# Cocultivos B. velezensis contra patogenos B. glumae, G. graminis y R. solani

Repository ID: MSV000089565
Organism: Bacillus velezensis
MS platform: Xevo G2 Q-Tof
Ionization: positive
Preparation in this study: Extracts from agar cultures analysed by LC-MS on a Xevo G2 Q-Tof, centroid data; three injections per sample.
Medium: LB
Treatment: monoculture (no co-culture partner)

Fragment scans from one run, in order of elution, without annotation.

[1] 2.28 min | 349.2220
(91.058) 74
(117.074) 45
(129.073) 100
(141.072) 55
(142.077) 47
(153.074) 46
(155.089) 62
(166.087) 41
(167.090) 81
(178.078) 42
(179.084) 88
(181.104) 82
(193.102) 48
(209.133) 55

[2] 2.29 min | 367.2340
(91.057) 100
(105.072) 67
(117.073) 67
(128.065) 58
(129.073) 92
(131.088) 55
(141.073) 58
(143.089) 46
(155.089) 61
(157.104) 33
(165.072) 39
(167.089) 46
(169.105) 39
(181.104) 45

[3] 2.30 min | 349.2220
(91.057) 49
(128.064) 52
(129.072) 36
(141.072) 50
(143.088) 52
(153.074) 39
(155.089) 88
(165.075) 50
(167.089) 100
(179.086) 41
(181.106) 57
(183.120) 41
(195.118) 41
(209.138) 37

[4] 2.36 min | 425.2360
(164.084) 13
(211.143) 13
(214.098) 16
(231.144) 11
(235.143) 14
(241.086) 23
(259.098) 100
(259.135) 17
(290.098) 10
(352.137) 18
(403.179) 10
(407.227) 25
(408.229) 25
(410.193) 18

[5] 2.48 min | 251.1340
(77.042) 14
(86.099) 11
(91.057) 10
(94.034) 11
(95.078) 11
(107.052) 100
(108.053) 9
(115.061) 10
(117.056) 17
(122.026) 7
(135.083) 22
(153.073) 11
(165.072) 10
(207.112) 9

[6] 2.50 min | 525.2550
(91.058) 4
(217.122) 5
(363.199) 14
(407.225) 100
(408.229) 27

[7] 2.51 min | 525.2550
(363.198) 16
(407.225) 100
(408.229) 28

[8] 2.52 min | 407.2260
(91.056) 22
(99.053) 48
(105.072) 19
(129.074) 24
(131.091) 16
(133.106) 22
(150.069) 19
(167.086) 17
(181.098) 21
(221.106) 17
(243.092) 26
(317.218) 25
(349.223) 20
(407.226) 100

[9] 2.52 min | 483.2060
(129.074) 65
(141.072) 31
(154.080) 32
(155.089) 40
(165.074) 38
(167.089) 79
(169.108) 43
(178.079) 53
(181.105) 41
(191.088) 33
(193.104) 78
(209.135) 36
(221.101) 33
(483.207) 100

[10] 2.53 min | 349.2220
(91.057) 40
(105.073) 35
(128.065) 55
(129.073) 67
(141.073) 76
(153.073) 50
(154.081) 31
(155.088) 83
(165.074) 49
(166.080) 38
(167.089) 100
(169.104) 44
(179.089) 38
(181.104) 75

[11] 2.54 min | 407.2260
(97.087) 16
(100.081) 11
(107.079) 10
(141.077) 16
(142.074) 11
(169.101) 10
(178.077) 15
(181.106) 17
(213.146) 18
(229.128) 15
(234.168) 12
(325.184) 12
(363.206) 17
(407.228) 100

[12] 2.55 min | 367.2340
(91.057) 100
(105.073) 82
(117.072) 48
(128.066) 44
(129.072) 76
(131.088) 49
(141.073) 59
(153.073) 41
(154.081) 39
(155.089) 71
(165.074) 39
(167.089) 71
(169.105) 45
(181.105) 48

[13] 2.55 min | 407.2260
(103.058) 86
(105.070) 62
(117.076) 54
(137.062) 56
(143.089) 52
(145.069) 60
(155.090) 53
(165.074) 84
(171.119) 100
(181.063) 73
(194.113) 84
(217.108) 98
(243.100) 56
(363.220) 65

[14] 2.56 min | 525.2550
(217.123) 5
(363.198) 14
(407.225) 100
(408.227) 30

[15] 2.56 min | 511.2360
(91.057) 5
(217.125) 5
(363.198) 13
(407.225) 100
(408.228) 28

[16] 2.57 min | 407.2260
(115.061) 6
(129.076) 6
(165.074) 16
(167.090) 10
(209.104) 7
(209.134) 12
(224.120) 6
(241.092) 8
(251.154) 9
(319.174) 12
(321.232) 6
(349.213) 9
(363.200) 9
(407.222) 100

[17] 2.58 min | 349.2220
(91.057) 37
(117.073) 28
(128.066) 42
(129.073) 61
(141.074) 58
(143.090) 32
(153.072) 39
(155.088) 64
(165.073) 53
(166.081) 29
(167.088) 100
(169.106) 39
(179.089) 40
(181.105) 55

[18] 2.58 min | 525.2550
(363.198) 10
(407.226) 100
(408.229) 22

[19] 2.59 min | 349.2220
(91.057) 58
(128.065) 50
(129.073) 79
(141.072) 72
(143.088) 37
(153.073) 51
(154.079) 35
(155.089) 76
(165.073) 57
(166.081) 47
(167.089) 100
(169.105) 42
(179.089) 38
(181.105) 71

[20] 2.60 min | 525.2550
(129.073) 7
(155.091) 5
(157.104) 4
(217.122) 5
(363.200) 17
(364.198) 4
(407.225) 100
(408.225) 21

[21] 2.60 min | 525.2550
(91.057) 6
(93.073) 7
(105.072) 6
(185.090) 5
(217.125) 5
(363.196) 13
(407.226) 100
(408.227) 16

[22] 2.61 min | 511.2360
(363.199) 14
(407.225) 100
(408.229) 27

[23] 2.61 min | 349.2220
(91.057) 56
(128.064) 57
(129.072) 90
(141.073) 87
(143.088) 42
(153.073) 45
(155.089) 84
(165.074) 64
(166.081) 36
(167.089) 100
(169.104) 50
(179.089) 52
(181.107) 65
(195.120) 43

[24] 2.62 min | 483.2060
(107.054) 36
(121.063) 17
(135.085) 100
(146.066) 15
(153.072) 17
(173.098) 65
(179.095) 32
(187.147) 23
(193.096) 29
(253.083) 18
(298.131) 16
(423.184) 55
(424.184) 32
(483.205) 60

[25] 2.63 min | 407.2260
(155.080) 30
(162.091) 30
(165.061) 40
(173.073) 100
(175.098) 34
(181.106) 34
(185.073) 32
(223.156) 49
(234.081) 39
(241.078) 60
(260.126) 34
(274.100) 39
(298.067) 45
(363.189) 32

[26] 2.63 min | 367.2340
(91.058) 100
(105.073) 64
(117.072) 49
(128.065) 46
(129.072) 92
(131.089) 46
(141.073) 67
(143.088) 52
(153.074) 51
(155.089) 92
(165.074) 43
(167.090) 86
(178.083) 44
(181.104) 53

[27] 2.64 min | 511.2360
(217.122) 6
(363.198) 13
(407.225) 100
(408.228) 22
(409.230) 5

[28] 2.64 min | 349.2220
(91.057) 38
(105.071) 33
(129.072) 100
(141.072) 64
(153.071) 32
(154.080) 37
(155.090) 37
(165.072) 46
(166.079) 36
(167.088) 67
(169.107) 32
(179.089) 33
(181.102) 37
(209.134) 30

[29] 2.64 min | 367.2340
(79.057) 47
(91.058) 86
(103.057) 38
(105.073) 93
(117.072) 51
(128.063) 45
(129.073) 74
(131.091) 41
(141.072) 62
(143.089) 40
(155.088) 80
(167.089) 100
(179.088) 44
(181.105) 51

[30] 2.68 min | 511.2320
(79.056) 9
(91.057) 7
(93.075) 7
(107.087) 5
(129.073) 8
(143.093) 8
(217.103) 8
(217.124) 15
(268.136) 5
(282.719) 9
(363.197) 16
(364.192) 8
(407.225) 100
(408.217) 11

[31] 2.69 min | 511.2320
(103.053) 14
(129.075) 8
(165.078) 12
(198.129) 9
(243.107) 7
(328.168) 12
(363.185) 9
(364.204) 8
(389.222) 13
(407.223) 100
(408.214) 16
(408.233) 13
(408.247) 9
(414.214) 10

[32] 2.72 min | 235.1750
(70.072) 13
(79.053) 15
(81.046) 25
(91.054) 19
(110.074) 100
(118.072) 14
(121.041) 22
(133.916) 16
(152.059) 19
(153.071) 29
(165.071) 20
(167.092) 14
(178.082) 31
(179.108) 14

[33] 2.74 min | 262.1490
(186.094) 13
(187.103) 12
(203.134) 14
(232.102) 12
(246.117) 100
(247.122) 30
(248.127) 4
(262.148) 28

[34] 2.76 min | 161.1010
(77.041) 40
(91.057) 41
(103.057) 39
(105.073) 50
(115.057) 26
(116.063) 13
(117.072) 25
(121.068) 47
(127.057) 31
(128.065) 36
(131.053) 100
(132.057) 12
(145.068) 58
(146.075) 35

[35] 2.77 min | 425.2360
(87.069) 9
(112.076) 11
(128.074) 24
(134.079) 9
(155.090) 16
(210.132) 9
(221.131) 9
(236.100) 10
(252.134) 10
(259.104) 20
(347.813) 13
(350.831) 10
(407.223) 8
(425.235) 100

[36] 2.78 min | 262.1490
(146.099) 5
(173.086) 4
(186.093) 15
(187.103) 17
(202.126) 5
(203.134) 15
(205.077) 4
(206.087) 4
(232.102) 15
(246.117) 100
(247.124) 33
(262.148) 32

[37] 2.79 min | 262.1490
(146.100) 5
(186.094) 11
(187.102) 11
(188.109) 6
(203.137) 16
(204.137) 5
(232.103) 17
(246.116) 100
(247.121) 30
(262.148) 22

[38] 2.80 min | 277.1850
(105.073) 18
(123.974) 16
(132.909) 46
(133.915) 44
(135.082) 20
(145.088) 24
(149.909) 20
(151.922) 24
(159.084) 17
(167.920) 20
(179.110) 100
(180.118) 16
(235.176) 64
(236.179) 23

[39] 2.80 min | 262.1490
(146.064) 10
(146.101) 20
(152.021) 15
(162.110) 9
(172.080) 5
(186.095) 22
(187.103) 26
(188.108) 13
(203.136) 17
(205.082) 11
(232.098) 19
(246.116) 100
(247.121) 53
(262.151) 44

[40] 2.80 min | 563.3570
(91.056) 49
(94.069) 50
(105.072) 58
(131.089) 51
(136.117) 54
(143.091) 54
(145.103) 59
(179.085) 46
(181.106) 43
(182.119) 82
(186.093) 56
(209.135) 100
(223.152) 69
(251.149) 54

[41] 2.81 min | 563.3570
(105.073) 40
(122.064) 48
(143.088) 86
(145.103) 57
(157.106) 38
(160.080) 65
(174.093) 37
(181.103) 76
(182.120) 100
(186.093) 38
(209.139) 52
(223.152) 52
(251.145) 65
(252.146) 42

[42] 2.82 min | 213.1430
(80.052) 7
(91.057) 5
(94.067) 5
(107.064) 6
(121.079) 56
(122.087) 100
(123.090) 11
(213.144) 5

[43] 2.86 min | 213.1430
(80.052) 7
(92.904) 4
(96.070) 7
(115.054) 4
(121.079) 80
(122.086) 100
(123.089) 17
(128.069) 9
(213.142) 6

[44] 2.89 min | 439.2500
(136.063) 15
(206.098) 12
(246.137) 19
(247.131) 100
(248.135) 22
(259.102) 79
(262.103) 18
(275.106) 11
(275.160) 22
(296.140) 15
(312.161) 12
(316.141) 16
(323.162) 13
(439.244) 54

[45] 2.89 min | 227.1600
(94.067) 17
(121.076) 10
(135.095) 44
(136.102) 100
(137.105) 9

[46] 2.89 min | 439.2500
(121.068) 30
(163.042) 33
(220.106) 29
(245.104) 66
(247.134) 100
(248.128) 68
(252.133) 42
(259.101) 64
(261.145) 39
(297.149) 24
(303.139) 34
(309.073) 34
(323.164) 47
(336.132) 27

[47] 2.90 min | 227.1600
(91.058) 7
(94.057) 5
(94.067) 13
(108.085) 7
(121.077) 8
(135.095) 45
(136.102) 100
(137.106) 9
(227.157) 5

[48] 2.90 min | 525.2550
(91.057) 5
(217.123) 5
(363.199) 12
(407.226) 100
(408.226) 20
(409.232) 4

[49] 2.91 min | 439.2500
(105.070) 17
(220.097) 12
(247.130) 100
(248.131) 39
(249.136) 10
(252.139) 40
(259.093) 12
(295.138) 16
(299.158) 11
(302.124) 14
(323.157) 34
(340.150) 12
(350.134) 12
(439.254) 22

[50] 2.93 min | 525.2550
(107.050) 4
(155.077) 5
(363.203) 13
(364.205) 9
(365.215) 4
(407.225) 100
(408.230) 21
(409.231) 8

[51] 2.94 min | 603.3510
(132.041) 8
(164.109) 5
(172.075) 5
(204.101) 11
(288.164) 37
(290.172) 5
(330.168) 8
(380.226) 100
(381.230) 18
(382.239) 63
(422.232) 5
(424.247) 6
(511.285) 7
(603.348) 14

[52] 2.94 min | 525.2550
(91.056) 6
(97.032) 4
(120.082) 10
(233.126) 4
(363.195) 10
(364.194) 6
(407.224) 100
(408.221) 24
(409.236) 12

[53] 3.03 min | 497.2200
(105.072) 4
(136.063) 5
(149.027) 4
(175.126) 3
(183.099) 9
(186.091) 3
(214.108) 3
(229.031) 3
(272.149) 4
(351.134) 5
(403.232) 5
(423.794) 3
(428.228) 8
(497.224) 100

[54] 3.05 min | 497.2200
(106.034) 2
(110.098) 1
(135.080) 3
(184.120) 2
(204.102) 1
(206.054) 4
(211.124) 2
(236.104) 5
(243.124) 3
(376.209) 2
(378.351) 2
(381.155) 1
(483.845) 4
(497.221) 100

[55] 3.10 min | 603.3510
(204.101) 9
(286.184) 5
(288.160) 30
(330.173) 7
(378.244) 8
(380.225) 100
(381.223) 18
(382.232) 10
(511.291) 10
(586.336) 5
(603.347) 29

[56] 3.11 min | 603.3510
(172.079) 4
(204.106) 10
(288.161) 20
(289.165) 6
(330.174) 14
(378.246) 10
(380.225) 100
(381.231) 24
(511.288) 9
(585.326) 4
(603.343) 12

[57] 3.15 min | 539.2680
(213.093) 12
(231.139) 5
(231.159) 4
(241.086) 5
(247.137) 5
(377.214) 12
(404.230) 5
(421.241) 100
(422.245) 29

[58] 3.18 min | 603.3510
(192.098) 8
(204.106) 17
(284.167) 6
(288.162) 19
(289.167) 9
(290.184) 7
(342.318) 6
(380.226) 100
(381.236) 16
(382.243) 9
(485.799) 7
(511.283) 17
(542.330) 10
(603.352) 13

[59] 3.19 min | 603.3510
(121.109) 7
(166.099) 6
(179.096) 7
(204.095) 6
(288.162) 33
(289.167) 14
(290.180) 7
(368.193) 6
(378.249) 7
(380.225) 100
(381.230) 21
(382.234) 10
(511.284) 7
(585.326) 19

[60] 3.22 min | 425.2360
(95.046) 44
(149.064) 12
(151.086) 13
(183.037) 21
(187.114) 17
(217.129) 20
(231.134) 12
(231.152) 21
(259.097) 100
(259.134) 26
(260.097) 21
(313.184) 14
(347.826) 14
(348.826) 17

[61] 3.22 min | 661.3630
(155.068) 1
(171.068) 1
(200.110) 1
(243.119) 1
(271.156) 1
(287.150) 1
(419.230) 1
(463.252) 1
(501.306) 1
(661.365) 100

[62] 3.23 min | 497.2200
(107.054) 13
(120.076) 8
(130.066) 12
(135.084) 100
(173.098) 32
(198.094) 10
(209.119) 24
(212.009) 10
(217.107) 9
(234.124) 14
(275.157) 29
(317.038) 9
(437.200) 11
(468.678) 9

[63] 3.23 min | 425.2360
(105.034) 12
(105.073) 42
(109.075) 11
(133.096) 11
(136.068) 19
(205.089) 16
(231.137) 25
(259.100) 97
(259.144) 12
(300.179) 11
(301.181) 18
(302.076) 12
(347.829) 12
(425.230) 100

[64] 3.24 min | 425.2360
(136.061) 17
(145.078) 10
(163.075) 9
(208.148) 20
(217.125) 13
(231.096) 9
(231.133) 11
(259.099) 52
(260.097) 13
(315.898) 10
(317.218) 9
(347.816) 20
(348.827) 16
(425.239) 100

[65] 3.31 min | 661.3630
(127.038) 2
(141.062) 1
(142.064) 2
(185.089) 1
(186.089) 1
(199.107) 1
(243.123) 2
(257.125) 4
(259.114) 2
(331.181) 1
(347.174) 1
(435.221) 1
(501.303) 1
(661.365) 100

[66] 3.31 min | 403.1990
(244.102) 16
(259.128) 100
(260.131) 75
(261.141) 17
(271.130) 16
(272.136) 64
(273.138) 30
(287.160) 79
(288.163) 21
(314.134) 30
(324.155) 18
(328.184) 20
(388.173) 22
(403.194) 13

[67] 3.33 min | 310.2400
(167.066) 22
(185.072) 5
(209.877) 100
(210.880) 20
(211.874) 6
(227.889) 21
(228.889) 5
(229.892) 5
(250.901) 6

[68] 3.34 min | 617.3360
(156.081) 2
(170.091) 1
(171.068) 1
(199.102) 2
(290.208) 1
(303.145) 1
(328.169) 1
(356.245) 1
(419.221) 1
(431.153) 3
(527.725) 1
(528.736) 2
(572.603) 1
(617.338) 100

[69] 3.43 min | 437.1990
(105.074) 9
(106.078) 3
(110.067) 3
(121.066) 3
(133.067) 3
(157.060) 4
(158.082) 3
(159.054) 5
(164.095) 4
(196.108) 3
(303.128) 12
(374.236) 3
(397.827) 3
(437.201) 100

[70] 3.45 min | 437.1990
(81.072) 13
(103.051) 7
(124.101) 15
(136.085) 9
(199.119) 8
(210.128) 8
(215.031) 9
(223.935) 9
(278.204) 8
(336.864) 14
(353.135) 9
(376.270) 9
(377.213) 9
(437.198) 100

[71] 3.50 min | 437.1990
(70.066) 4
(115.063) 6
(135.089) 5
(136.114) 6
(137.074) 5
(202.090) 4
(209.157) 5
(275.137) 6
(300.164) 5
(313.188) 5
(343.124) 7
(365.067) 6
(394.354) 4
(437.202) 100

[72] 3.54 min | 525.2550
(91.056) 5
(105.071) 4
(129.074) 10
(155.082) 5
(217.122) 11
(229.154) 10
(241.087) 12
(311.856) 4
(407.225) 100
(408.233) 17

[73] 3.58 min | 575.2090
(135.089) 13
(173.122) 7
(179.090) 6
(182.126) 13
(191.114) 12
(236.122) 6
(319.170) 9
(337.708) 8
(448.143) 8
(457.783) 21
(539.233) 100
(540.231) 30
(541.235) 21
(575.208) 82

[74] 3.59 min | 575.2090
(91.057) 6
(117.057) 8
(152.069) 9
(174.099) 7
(202.086) 9
(202.112) 8
(278.124) 6
(373.263) 6
(476.793) 16
(532.909) 11
(539.237) 51
(540.239) 17
(541.228) 7
(575.214) 100

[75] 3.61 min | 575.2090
(135.079) 15
(184.079) 9
(185.101) 10
(194.004) 11
(264.134) 7
(331.176) 7
(339.113) 10
(396.269) 8
(419.197) 9
(495.350) 11
(539.232) 71
(540.227) 23
(541.227) 7
(575.204) 100

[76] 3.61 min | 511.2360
(105.066) 15
(129.076) 11
(133.103) 11
(158.073) 7
(169.106) 10
(196.120) 15
(207.259) 8
(223.112) 6
(241.087) 19
(330.178) 12
(407.223) 100
(407.267) 15
(408.221) 18
(408.356) 8

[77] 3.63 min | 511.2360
(79.064) 7
(105.038) 8
(105.075) 17
(115.058) 14
(129.077) 15
(142.080) 8
(156.139) 10
(227.115) 9
(241.086) 14
(270.157) 13
(289.006) 7
(407.220) 100
(408.228) 58
(409.227) 10

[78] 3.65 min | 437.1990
(162.119) 5
(164.037) 5
(171.119) 5
(193.172) 5
(196.120) 5
(202.982) 5
(226.901) 7
(230.202) 7
(334.188) 6
(370.050) 6
(371.060) 7
(418.258) 6
(428.764) 10
(437.204) 100

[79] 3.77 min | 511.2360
(96.048) 6
(132.083) 16
(135.080) 6
(156.152) 6
(187.096) 6
(195.103) 6
(195.150) 8
(196.114) 7
(254.153) 8
(280.188) 13
(365.088) 8
(400.192) 8
(407.222) 9
(511.242) 100

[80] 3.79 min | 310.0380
(88.024) 32
(116.056) 27
(192.876) 5
(209.878) 100
(210.882) 23
(211.884) 7
(227.889) 27
(245.898) 7
(250.904) 6

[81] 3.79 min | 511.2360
(107.053) 19
(124.101) 7
(130.064) 7
(168.111) 6
(185.122) 7
(214.148) 8
(218.198) 6
(262.157) 8
(285.159) 20
(290.145) 6
(295.033) 7
(307.118) 7
(398.994) 8
(511.235) 100

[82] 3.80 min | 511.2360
(156.146) 33
(164.078) 6
(190.082) 6
(192.099) 8
(253.126) 7
(277.168) 27
(290.148) 21
(301.195) 10
(305.149) 7
(350.156) 8
(451.158) 7
(476.789) 7
(496.371) 8
(511.233) 100

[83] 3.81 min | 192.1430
(79.057) 7
(93.060) 7
(94.067) 8
(106.070) 46
(107.053) 16
(107.075) 24
(108.083) 19
(117.068) 8
(118.068) 7
(121.092) 12
(122.098) 100
(134.100) 13
(148.115) 10
(192.142) 9

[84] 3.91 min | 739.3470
(155.075) 1
(206.103) 1
(340.137) 1
(381.169) 2
(405.066) 2
(427.978) 2
(506.127) 4
(512.229) 3
(532.246) 1
(549.262) 2
(614.754) 3
(638.305) 1
(723.562) 1
(739.355) 100

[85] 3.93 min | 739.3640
(105.042) 31
(143.084) 28
(158.851) 100
(166.086) 33
(173.099) 28
(317.095) 63
(354.164) 29
(374.187) 29
(378.164) 34
(405.206) 28
(418.023) 36
(435.362) 31
(549.238) 32
(556.683) 51

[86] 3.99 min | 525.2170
(117.058) 13
(161.097) 9
(173.102) 33
(236.244) 7
(251.101) 5
(286.270) 5
(306.173) 5
(396.231) 5
(407.221) 6
(458.016) 8
(465.193) 100
(465.301) 14
(466.199) 18
(525.216) 61

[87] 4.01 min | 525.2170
(117.059) 15
(135.085) 10
(173.100) 25
(465.190) 100
(466.199) 14
(467.199) 6
(525.212) 35

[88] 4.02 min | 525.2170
(117.059) 45
(135.084) 9
(166.111) 6
(173.100) 35
(199.097) 4
(465.193) 100
(466.194) 18
(525.217) 26

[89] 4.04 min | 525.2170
(117.057) 42
(135.082) 4
(173.099) 23
(174.107) 6
(465.193) 100
(466.196) 22
(525.213) 38

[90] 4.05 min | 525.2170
(117.058) 6
(173.099) 22
(174.105) 4
(465.192) 100
(466.199) 27
(467.198) 6
(525.212) 35

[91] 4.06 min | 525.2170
(117.058) 37
(135.083) 6
(173.099) 23
(465.196) 100
(466.200) 14
(525.216) 24
